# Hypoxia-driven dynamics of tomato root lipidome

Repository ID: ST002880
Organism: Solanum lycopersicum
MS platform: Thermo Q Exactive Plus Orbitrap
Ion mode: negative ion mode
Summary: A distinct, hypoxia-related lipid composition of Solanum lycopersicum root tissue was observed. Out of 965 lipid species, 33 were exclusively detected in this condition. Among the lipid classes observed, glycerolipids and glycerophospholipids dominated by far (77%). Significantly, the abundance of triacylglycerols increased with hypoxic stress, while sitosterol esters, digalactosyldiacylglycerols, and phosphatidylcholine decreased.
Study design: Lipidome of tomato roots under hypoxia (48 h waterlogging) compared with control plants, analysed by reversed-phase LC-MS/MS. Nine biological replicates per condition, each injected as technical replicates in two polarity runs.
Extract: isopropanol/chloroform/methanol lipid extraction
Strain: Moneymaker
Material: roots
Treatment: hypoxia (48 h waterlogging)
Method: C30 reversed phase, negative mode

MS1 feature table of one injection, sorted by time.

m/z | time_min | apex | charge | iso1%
113.023 | 19.09 | 2.7e5 | - | -
117.924 | 19.09 | 1.3e5 | - | -
796.586 | 19.09 | 1.3e5 | 1 | 55
956.613 | 19.09 | 1.2e5 | 1 | 61
115.960 | 19.09 | 1.0e5 | - | -
849.589 | 19.09 | 8.7e4 | 1 | 47
157.900 | 19.12 | 9.3e4 | - | -
910.624 | 19.12 | 8.9e4 | 1 | 62
656.584 | 19.12 | 5.2e4 | - | -
137.023 | 19.14 | 1.9e5 | - | -
127.039 | 19.14 | 1.1e5 | - | -
112.998 | 19.14 | 8.7e4 | - | -
131.034 | 19.17 | 2.9e5 | - | -
134.046 | 19.17 | 9.8e4 | - | -
130.050 | 19.17 | 7.9e4 | - | -
115.915 | 19.17 | 7.3e4 | - | -
279.233 | 19.17 | 7.3e4 | - | -
158.892 | 19.17 | 6.7e4 | - | -
172.097 | 19.20 | 8.1e4 | - | -
145.049 | 19.22 | 4.8e5 | - | -
201.113 | 19.22 | 1.0e5 | - | -
188.100 | 19.22 | 6.4e4 | - | -
239.059 | 19.22 | 6.3e4 | - | -
919.500 | 19.22 | 6.0e4 | 1 | 69
644.181 | 19.25 | 1.5e5 | 1 | 37
313.079 | 19.25 | 6.2e4 | - | -
668.584 | 19.28 | 1.3e5 | 1 | 46
143.034 | 19.28 | 1.1e5 | - | -
736.571 | 19.28 | 1.0e5 | 1 | 38
782.561 | 19.28 | 8.7e4 | - | -
112.981 | 19.30 | 2.0e5 | - | -
116.034 | 19.30 | 1.4e5 | - | -
165.040 | 19.30 | 5.2e4 | - | -
182.988 | 19.33 | 1.4e5 | - | -
100.945 | 19.33 | 6.7e4 | - | -
176.912 | 19.36 | 4.9e5 | - | -
160.978 | 19.36 | 1.8e5 | - | -
158.892 | 19.36 | 6.8e4 | - | -
758.571 | 19.36 | 5.8e4 | - | -
112.991 | 19.36 | 5.6e4 | - | -
144.928 | 19.36 | 5.4e4 | - | -
188.887 | 19.38 | 1.3e5 | - | -
146.927 | 19.38 | 1.3e5 | - | -
102.931 | 19.38 | 1.1e5 | - | -
868.607 | 19.38 | 9.7e4 | 1 | 46
112.998 | 19.38 | 9.4e4 | - | -
330.857 | 19.38 | 9.0e4 | - | -
115.915 | 19.38 | 8.7e4 | - | -
332.855 | 19.38 | 7.1e4 | - | -
158.081 | 19.38 | 7.0e4 | - | -
193.931 | 19.38 | 5.5e4 | - | -
114.933 | 19.41 | 4.3e5 | - | -
117.918 | 19.41 | 4.2e5 | - | -
100.925 | 19.41 | 3.6e5 | - | -
144.916 | 19.41 | 5.8e4 | - | -
872.638 | 19.44 | 1.1e5 | 1 | 46
115.880 | 19.44 | 7.6e4 | - | -
142.928 | 19.46 | 4.8e5 | - | -
854.592 | 19.46 | 3.9e5 | 1 | 54
874.663 | 19.46 | 3.1e5 | 1 | 56
583.136 | 19.46 | 1.0e5 | - | -
822.602 | 19.46 | 6.4e4 | - | -
114.933 | 19.49 | 5.0e5 | - | -
184.889 | 19.49 | 1.3e5 | 1 | 19
112.981 | 19.54 | 2.0e5 | - | -
858.668 | 19.54 | 5.3e4 | 1 | 79
884.639 | 19.57 | 4.4e5 | 1 | 56
652.588 | 19.57 | 8.6e4 | 1 | 45
798.520 | 19.57 | 6.1e4 | - | -
206.883 | 19.60 | 1.1e5 | - | -
113.024 | 19.68 | 1.7e5 | - | -
158.892 | 19.68 | 8.1e4 | - | -
159.041 | 19.68 | 6.7e4 | - | -
115.961 | 19.68 | 6.3e4 | - | -
212.849 | 19.71 | 8.8e4 | - | -
193.854 | 19.73 | 5.3e4 | - | -
113.023 | 19.76 | 2.6e5 | - | -
190.888 | 19.76 | 2.0e5 | - | -
146.922 | 19.79 | 2.6e5 | - | -
872.639 | 19.81 | 5.2e5 | 1 | 56
112.945 | 19.81 | 2.1e5 | - | -
577.499 | 19.81 | 6.5e4 | 1 | 35
299.919 | 19.84 | 6.6e4 | - | -
194.878 | 19.84 | 5.4e4 | - | -
856.652 | 19.87 | 1.6e5 | 1 | 56
851.604 | 19.87 | 9.1e4 | 1 | 40
111.007 | 19.87 | 6.3e4 | - | -
112.988 | 19.89 | 2.1e5 | - | -
826.597 | 19.89 | 1.2e5 | 1 | 64
158.981 | 19.89 | 8.8e4 | - | -
158.909 | 19.89 | 6.9e4 | - | -
165.978 | 19.92 | 5.5e4 | - | -
113.024 | 19.95 | 2.2e5 | - | -
858.667 | 19.95 | 1.1e5 | 1 | 43
116.924 | 19.95 | 5.7e4 | - | -
112.946 | 19.97 | 1.9e5 | - | -
274.896 | 19.97 | 5.6e4 | - | -
331.829 | 19.97 | 5.4e4 | - | -
146.922 | 20.00 | 2.6e5 | - | -
187.888 | 20.00 | 1.4e5 | - | -
332.827 | 20.00 | 1.3e5 | - | -
127.039 | 20.00 | 1.1e5 | - | -
248.960 | 20.00 | 9.5e4 | - | -
784.586 | 20.03 | 4.1e5 | 1 | 50
998.722 | 20.05 | 1.6e5 | 1 | 77
336.856 | 20.05 | 1.5e5 | - | -
158.968 | 20.05 | 9.0e4 | - | -
158.892 | 20.05 | 7.7e4 | - | -
210.848 | 20.05 | 7.5e4 | - | -
158.990 | 20.05 | 7.2e4 | - | -
723.578 | 20.11 | 6.9e4 | - | -
115.915 | 20.16 | 6.1e4 | - | -
158.892 | 20.19 | 8.5e4 | - | -
200.884 | 20.19 | 5.7e4 | - | -
112.944 | 20.22 | 1.9e5 | - | -
158.969 | 20.22 | 8.3e4 | - | -
333.856 | 20.24 | 1.1e5 | - | -
189.888 | 20.24 | 8.9e4 | - | -
324.795 | 20.24 | 5.3e4 | - | -
226.978 | 20.27 | 5.6e5 | 1 | 7
204.882 | 20.27 | 6.9e4 | - | -
251.885 | 20.27 | 5.7e4 | - | -
113.023 | 20.30 | 2.8e5 | - | -
860.639 | 20.30 | 2.2e5 | 1 | 59
856.652 | 20.30 | 8.8e4 | 1 | 38
116.923 | 20.30 | 6.7e4 | - | -
712.610 | 20.32 | 1.6e5 | 1 | 35
183.897 | 20.32 | 6.3e4 | - | -
196.854 | 20.32 | 5.9e4 | - | -
780.598 | 20.35 | 1.6e5 | 1 | 44
826.588 | 20.38 | 8.7e4 | 1 | 51
112.980 | 20.40 | 2.0e5 | - | -
290.866 | 20.40 | 8.0e4 | - | -
287.866 | 20.40 | 5.3e4 | - | -
158.968 | 20.43 | 1.0e5 | - | -
147.920 | 20.46 | 2.2e5 | - | -
782.524 | 20.48 | 9.1e4 | 1 | 47
112.998 | 20.48 | 7.0e4 | - | -
636.593 | 20.48 | 7.0e4 | 1 | 54
672.570 | 20.48 | 6.3e4 | - | -
383.259 | 20.51 | 4.4e5 | - | -
145.049 | 20.51 | 4.1e5 | - | -
117.918 | 20.51 | 3.8e5 | - | -
956.666 | 20.51 | 1.5e5 | 1 | 53
159.039 | 20.51 | 9.0e4 | - | -
115.960 | 20.51 | 7.9e4 | - | -
543.479 | 20.51 | 7.9e4 | - | -
483.196 | 20.51 | 6.6e4 | 1 | 50
699.590 | 20.51 | 6.5e4 | - | -
133.922 | 20.54 | 5.0e5 | - | -
158.981 | 20.54 | 9.2e4 | - | -
116.969 | 20.54 | 5.3e4 | - | -
842.672 | 20.57 | 8.3e4 | 1 | 57
158.892 | 20.57 | 8.1e4 | - | -
878.650 | 20.57 | 6.6e4 | - | -
868.608 | 20.59 | 3.4e5 | 1 | 64
384.263 | 20.59 | 1.2e5 | - | -
115.915 | 20.59 | 9.0e4 | - | -
737.594 | 20.62 | 1.8e5 | 1 | 53
768.598 | 20.62 | 1.4e5 | 1 | 32
158.968 | 20.62 | 1.2e5 | - | -
158.969 | 20.62 | 1.1e5 | - | -
700.611 | 20.62 | 9.0e4 | 1 | 61
814.587 | 20.62 | 8.3e4 | 1 | 64
116.923 | 20.62 | 6.1e4 | - | -
138.018 | 20.65 | 2.7e5 | - | -
783.600 | 20.65 | 1.3e5 | 1 | 46
115.879 | 20.65 | 8.4e4 | - | -
115.915 | 20.65 | 7.7e4 | - | -
313.079 | 20.65 | 5.8e4 | - | -
879.635 | 20.67 | 1.5e5 | 1 | 80
127.039 | 20.67 | 1.0e5 | - | -
165.040 | 20.67 | 9.6e4 | - | -
158.982 | 20.67 | 9.5e4 | - | -
239.060 | 20.67 | 7.9e4 | - | -
223.028 | 20.67 | 5.6e4 | - | -
113.024 | 20.73 | 2.1e5 | - | -
898.655 | 20.73 | 1.9e5 | 1 | 51
763.610 | 20.73 | 8.9e4 | - | -
180.883 | 20.73 | 6.7e4 | - | -
115.961 | 20.73 | 6.6e4 | - | -
159.041 | 20.73 | 6.5e4 | - | -
870.622 | 20.75 | 3.4e5 | 1 | 52
146.922 | 20.75 | 2.6e5 | - | -
853.620 | 20.75 | 9.1e4 | 1 | 57
712.610 | 20.78 | 1.6e5 | 1 | 49
780.598 | 20.78 | 1.6e5 | 1 | 53
826.588 | 20.78 | 1.2e5 | 1 | 70
158.892 | 20.78 | 7.9e4 | - | -
206.850 | 20.78 | 7.5e4 | - | -
112.981 | 20.83 | 2.1e5 | - | -
114.988 | 20.83 | 1.6e5 | - | -
164.894 | 20.83 | 1.0e5 | - | -
332.827 | 20.86 | 7.3e4 | - | -
146.922 | 20.89 | 3.1e5 | - | -
772.587 | 20.89 | 3.0e5 | 1 | 45
810.601 | 20.92 | 1.0e5 | 1 | 45
551.199 | 20.94 | 3.7e5 | 1 | 27
112.998 | 20.94 | 9.2e4 | - | -
248.960 | 20.97 | 1.3e5 | - | -
840.612 | 20.99 | 6.1e4 | 1 | 59
112.945 | 21.05 | 2.0e5 | - | -
437.206 | 21.07 | 2.6e5 | - | -
112.980 | 21.10 | 2.1e5 | - | -
527.447 | 21.10 | 2.0e5 | 1 | 41
867.636 | 21.10 | 1.2e5 | 1 | 62
666.604 | 21.10 | 9.6e4 | 1 | 40
986.660 | 21.10 | 6.9e4 | 1 | 70
872.683 | 21.13 | 4.1e5 | 1 | 51
100.925 | 21.13 | 3.1e5 | 1 | 8
940.671 | 21.13 | 6.6e4 | - | -
974.722 | 21.13 | 5.8e4 | 1 | 59
117.918 | 21.15 | 3.3e5 | - | -
216.879 | 21.15 | 2.9e5 | - | -
130.928 | 21.15 | 2.7e5 | - | -
160.917 | 21.15 | 2.1e5 | - | -
261.914 | 21.15 | 1.2e5 | - | -
336.856 | 21.15 | 9.9e4 | - | -
112.998 | 21.15 | 9.8e4 | - | -
161.893 | 21.15 | 9.7e4 | - | -
115.915 | 21.15 | 8.1e4 | - | -
259.901 | 21.15 | 8.0e4 | - | -
157.900 | 21.15 | 7.7e4 | - | -
199.850 | 21.15 | 7.5e4 | - | -
115.941 | 21.15 | 5.6e4 | - | -
144.916 | 21.15 | 5.3e4 | - | -
116.968 | 21.15 | 5.2e4 | - | -
118.923 | 21.18 | 5.6e5 | - | -
142.928 | 21.18 | 4.1e5 | - | -
220.877 | 21.18 | 3.4e5 | - | -
200.858 | 21.18 | 1.9e5 | - | -
160.892 | 21.18 | 1.7e5 | - | -
213.910 | 21.18 | 1.5e5 | - | -
127.039 | 21.18 | 1.1e5 | - | -
583.136 | 21.18 | 1.0e5 | 1 | 45
798.602 | 21.18 | 9.5e4 | 1 | 54
258.901 | 21.21 | 3.4e5 | - | -
112.987 | 21.21 | 1.9e5 | - | -
159.893 | 21.21 | 1.6e5 | - | -
637.589 | 21.21 | 9.8e4 | 1 | 54
333.856 | 21.21 | 7.1e4 | - | -
196.878 | 21.21 | 6.7e4 | - | -
303.899 | 21.21 | 6.1e4 | - | -
160.934 | 21.21 | 5.9e4 | - | -
135.894 | 21.21 | 5.8e4 | - | -
330.857 | 21.21 | 5.3e4 | - | -
902.694 | 21.23 | 4.8e5 | 1 | 51
117.918 | 21.23 | 3.0e5 | - | -
764.603 | 21.23 | 2.3e5 | 1 | 57
156.894 | 21.23 | 1.6e5 | - | -
115.878 | 21.23 | 7.4e4 | - | -
970.681 | 21.23 | 6.1e4 | 1 | 70
696.615 | 21.26 | 2.4e5 | 1 | 48
101.940 | 21.26 | 8.5e4 | - | -
334.855 | 21.26 | 8.0e4 | - | -
115.924 | 21.26 | 7.9e4 | - | -
203.883 | 21.26 | 7.3e4 | - | -
176.912 | 21.26 | 7.2e4 | - | -
136.890 | 21.29 | 1.5e5 | - | -
824.619 | 21.29 | 7.5e4 | 1 | 57
134.893 | 21.31 | 3.8e5 | - | -
158.892 | 21.31 | 9.7e4 | - | -
335.856 | 21.31 | 5.8e4 | - | -
407.169 | 21.34 | 1.1e5 | 1 | 21
236.930 | 21.34 | 6.0e4 | - | -
177.884 | 21.34 | 5.2e4 | - | -
117.918 | 21.37 | 3.2e5 | - | -
162.892 | 21.37 | 2.4e5 | - | -
112.946 | 21.37 | 2.1e5 | - | -
113.024 | 21.37 | 1.3e5 | - | -
158.981 | 21.37 | 9.2e4 | - | -
186.887 | 21.37 | 8.0e4 | - | -
158.911 | 21.37 | 7.5e4 | - | -
115.879 | 21.37 | 7.4e4 | - | -
119.923 | 21.37 | 6.8e4 | - | -
209.849 | 21.37 | 5.9e4 | - | -
828.604 | 21.37 | 5.7e4 | 1 | 74
115.961 | 21.37 | 5.2e4 | - | -
112.980 | 21.39 | 1.9e5 | - | -
974.723 | 21.39 | 1.4e5 | 1 | 53
158.968 | 21.39 | 9.6e4 | - | -
438.209 | 21.39 | 7.5e4 | - | -
100.945 | 21.39 | 6.1e4 | - | -
782.613 | 21.39 | 5.4e4 | - | -
984.645 | 21.42 | 1.9e5 | 1 | 55
138.018 | 21.45 | 2.6e5 | - | -
938.655 | 21.45 | 1.9e5 | 1 | 62
115.915 | 21.45 | 7.7e4 | - | -
860.640 | 21.45 | 5.7e4 | - | -
557.494 | 21.48 | 2.8e5 | 1 | 45
752.602 | 21.48 | 1.9e5 | 1 | 39
146.922 | 21.50 | 3.2e5 | - | -
112.998 | 21.50 | 8.3e4 | - | -
684.615 | 21.53 | 4.4e5 | 1 | 48
948.533 | 21.53 | 7.6e4 | - | -
946.532 | 21.57 | 5.1e4 | - | -
947.532 | 21.59 | 1.1e5 | - | -
896.639 | 21.63 | 6.2e4 | 1 | 44
117.918 | 21.66 | 2.8e5 | - | -
810.592 | 21.68 | 3.1e5 | 1 | 68
342.855 | 21.68 | 1.8e5 | - | -
900.670 | 21.68 | 1.2e5 | 1 | 74
199.850 | 21.68 | 8.1e4 | - | -
115.959 | 21.68 | 7.3e4 | - | -
178.882 | 21.68 | 5.4e4 | - | -
258.901 | 21.71 | 3.6e5 | - | -
219.878 | 21.71 | 3.1e5 | - | -
112.980 | 21.71 | 2.2e5 | - | -
224.880 | 21.71 | 2.1e5 | - | -
213.910 | 21.71 | 1.5e5 | - | -
118.935 | 21.71 | 1.2e5 | - | -
210.916 | 21.71 | 8.7e4 | - | -
333.856 | 21.71 | 8.7e4 | - | -
112.998 | 21.71 | 7.9e4 | - | -
186.887 | 21.71 | 7.8e4 | - | -
259.901 | 21.71 | 7.8e4 | - | -
233.930 | 21.71 | 5.8e4 | - | -
116.969 | 21.71 | 5.2e4 | - | -
142.928 | 21.74 | 3.7e5 | - | -
332.827 | 21.74 | 8.9e4 | - | -
303.898 | 21.74 | 8.4e4 | - | -
583.136 | 21.74 | 7.8e4 | 1 | 48
119.923 | 21.74 | 6.0e4 | - | -
251.885 | 21.74 | 5.6e4 | - | -
882.623 | 21.74 | 5.2e4 | - | -
218.877 | 21.76 | 1.9e5 | - | -
112.980 | 21.76 | 1.9e5 | - | -
160.917 | 21.76 | 1.7e5 | - | -
200.858 | 21.76 | 1.7e5 | - | -
248.960 | 21.76 | 1.3e5 | - | -
134.921 | 21.76 | 1.3e5 | - | -
158.892 | 21.76 | 9.8e4 | - | -
334.855 | 21.76 | 8.1e4 | - | -
212.849 | 21.76 | 7.1e4 | - | -
257.908 | 21.76 | 6.6e4 | - | -
222.878 | 21.79 | 4.6e5 | - | -
117.918 | 21.79 | 3.4e5 | - | -
146.922 | 21.79 | 3.0e5 | 1 | 8
221.878 | 21.79 | 1.9e5 | - | -
902.695 | 21.79 | 1.7e5 | 1 | 58
102.931 | 21.79 | 1.0e5 | - | -
127.039 | 21.79 | 9.8e4 | - | -
343.852 | 21.79 | 6.9e4 | - | -
145.049 | 21.82 | 3.6e5 | - | -
113.023 | 21.82 | 3.1e5 | - | -
884.639 | 21.82 | 1.9e5 | 1 | 58
336.856 | 21.82 | 1.2e5 | - | -
112.990 | 21.82 | 8.7e4 | - | -
192.890 | 21.82 | 8.4e4 | - | -
115.915 | 21.82 | 6.8e4 | - | -
886.698 | 21.82 | 5.2e4 | - | -
160.934 | 21.82 | 5.2e4 | - | -
912.670 | 21.84 | 3.2e5 | 1 | 57
147.920 | 21.84 | 1.9e5 | - | -
189.888 | 21.84 | 7.9e4 | - | -
158.981 | 21.84 | 7.5e4 | - | -
330.857 | 21.84 | 5.8e4 | - | -
196.854 | 21.90 | 5.1e4 | - | -
114.018 | 21.90 | 5.1e4 | - | -
112.998 | 21.93 | 8.3e4 | - | -
680.618 | 21.95 | 1.6e5 | 1 | 33
239.059 | 21.95 | 9.4e4 | - | -
165.040 | 21.95 | 7.8e4 | - | -
158.981 | 21.95 | 7.6e4 | - | -
716.597 | 21.98 | 8.6e4 | 1 | 64
313.079 | 21.98 | 6.0e4 | - | -
113.024 | 22.01 | 1.6e5 | - | -
112.945 | 22.06 | 2.0e5 | - | -
127.039 | 22.08 | 9.0e4 | - | -
854.628 | 22.08 | 8.6e4 | - | -
854.673 | 22.08 | 5.4e4 | 1 | 51
844.639 | 22.14 | 5.9e4 | 1 | 39
146.922 | 22.16 | 3.0e5 | - | -
884.685 | 22.16 | 2.3e5 | 1 | 57
843.636 | 22.19 | 1.1e5 | - | -
855.635 | 22.22 | 2.3e5 | 1 | 68
886.695 | 22.27 | 6.9e4 | 1 | 38
680.620 | 22.27 | 6.5e4 | 1 | 65
751.609 | 22.27 | 5.7e4 | - | -
766.618 | 22.27 | 5.4e4 | 1 | 47
812.618 | 22.29 | 4.9e5 | 1 | 55
698.631 | 22.29 | 1.4e5 | 1 | 54
158.981 | 22.29 | 7.3e4 | - | -
115.879 | 22.32 | 6.7e4 | - | -
158.909 | 22.32 | 6.6e4 | - | -
124.990 | 22.32 | 6.0e4 | - | -
194.883 | 22.32 | 5.1e4 | - | -
218.877 | 22.35 | 1.9e5 | - | -
407.169 | 22.35 | 1.1e5 | - | -
159.041 | 22.35 | 5.8e4 | - | -
258.901 | 22.38 | 1.9e5 | - | -
221.878 | 22.38 | 1.8e5 | - | -
224.880 | 22.38 | 1.6e5 | - | -
200.858 | 22.38 | 1.1e5 | - | -
336.856 | 22.38 | 1.0e5 | - | -
158.892 | 22.38 | 8.5e4 | - | -
583.136 | 22.38 | 7.9e4 | 1 | 33
334.855 | 22.38 | 7.2e4 | - | -
332.827 | 22.38 | 6.1e4 | - | -
299.919 | 22.38 | 5.8e4 | - | -
